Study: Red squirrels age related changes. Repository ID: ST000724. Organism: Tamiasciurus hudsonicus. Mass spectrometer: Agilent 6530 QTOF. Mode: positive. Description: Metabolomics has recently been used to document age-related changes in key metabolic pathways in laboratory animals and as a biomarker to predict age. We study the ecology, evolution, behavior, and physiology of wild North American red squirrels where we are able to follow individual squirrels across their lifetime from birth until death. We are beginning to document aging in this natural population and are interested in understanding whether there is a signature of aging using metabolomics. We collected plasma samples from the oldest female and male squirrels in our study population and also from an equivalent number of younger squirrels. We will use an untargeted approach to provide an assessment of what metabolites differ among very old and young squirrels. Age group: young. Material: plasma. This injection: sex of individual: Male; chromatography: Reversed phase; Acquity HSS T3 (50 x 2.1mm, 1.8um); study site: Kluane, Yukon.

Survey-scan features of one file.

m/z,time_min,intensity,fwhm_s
816.589,25.29,4.3e3,6
816.074,25.29,3.2e3,5
407.775,25.29,2.3e3,5
780.577,25.30,6.1e3,8
339.178,25.30,4.7e3,4
492.345,25.30,4.4e3,5
803.081,25.30,4.2e3,8
532.378,25.30,2.5e3,8
823.075,25.30,2.5e3,20
822.083,25.31,5.5e3,9
414.771,25.31,2.5e3,11
429.372,25.31,6.1e3,6
702.542,25.31,2.9e3,6
716.559,25.31,2.5e3,6
927.531,25.32,2.3e3,12
821.606,25.33,9.3e3,6
214.989,25.33,3.2e3,10
99.969,25.34,1.5e4,11
820.614,25.34,1.5e4,5
842.598,25.34,8.1e3,5
835.078,25.34,3.5e3,5
866.544,25.34,3.3e3,8
830.576,25.34,2.8e3,9
876.561,25.34,2.8e3,10
133.930,25.34,2.7e3,9
428.781,25.34,2.5e3,5
144.968,25.34,2.4e3,6
840.586,25.35,1.3e4,7
792.586,25.35,1.1e4,6
101.965,25.35,6.0e3,11
182.971,25.35,5.6e3,9
174.958,25.35,5.0e3,9
159.982,25.35,4.9e3,11
783.583,25.35,3.8e3,4
138.972,25.35,3.8e3,10
176.953,25.35,3.3e3,7
404.781,25.35,2.9e3,6
139.983,25.35,2.7e3,11
188.979,25.35,2.6e3,10
110.009,25.35,2.5e3,11
140.995,25.36,1.2e4,12
695.573,25.36,9.2e3,4
369.352,25.36,7.2e3,7
173.961,25.36,7.0e3,12
669.559,25.36,7.0e3,5
142.990,25.36,5.3e3,11
603.299,25.36,2.4e3,5
158.999,25.36,2.4e3,12
750.543,25.36,8.9e3,4
752.558,25.36,4.0e3,7
113.975,25.36,3.5e3,12
383.757,25.36,2.7e3,4
798.560,25.37,1.5e4,3
407.760,25.37,3.6e3,4
892.552,25.37,3.1e3,7
870.579,25.37,3.0e3,3
848.608,25.38,5.8e3,6
393.285,25.38,2.7e3,4
827.586,25.38,2.7e3,7
802.605,25.38,2.7e3,4
902.581,25.38,2.5e3,11
401.767,25.38,2.3e3,6
392.778,25.39,4.5e3,5
808.094,25.39,3.0e3,5
799.082,25.39,2.6e3,6
914.544,25.39,2.6e3,22
435.772,25.40,3.6e3,12
896.566,25.40,3.0e3,17
434.772,25.41,6.4e3,11
363.183,25.41,5.5e3,11
806.590,25.41,3.1e3,4
831.586,25.41,1.3e4,8
399.296,25.41,6.4e3,6
805.097,25.41,4.6e3,5
433.771,25.41,4.2e3,10
833.087,25.41,3.6e3,9
841.075,25.42,5.1e3,10
365.180,25.42,2.4e3,11
447.282,25.44,4.0e3,10
446.772,25.45,2.4e3,7
843.587,25.46,8.6e3,7
852.574,25.46,3.8e3,8
847.092,25.46,3.7e3,10
437.785,25.46,1.2e4,6
816.594,25.46,1.2e4,7
617.514,25.50,4.8e3,5
802.054,25.51,4.2e3,6
396.258,25.51,3.3e3,5
599.504,25.51,3.3e3,5
663.455,25.53,1.5e4,5
395.757,25.53,6.3e3,6
736.543,25.53,5.9e3,6
810.084,25.53,2.9e3,14
431.785,25.53,2.8e3,6
821.622,25.54,9.3e3,7
806.580,25.54,4.1e3,13
708.512,25.54,3.4e3,6
400.778,25.55,7.3e3,5
842.599,25.55,6.2e3,8
782.580,25.55,4.5e3,11
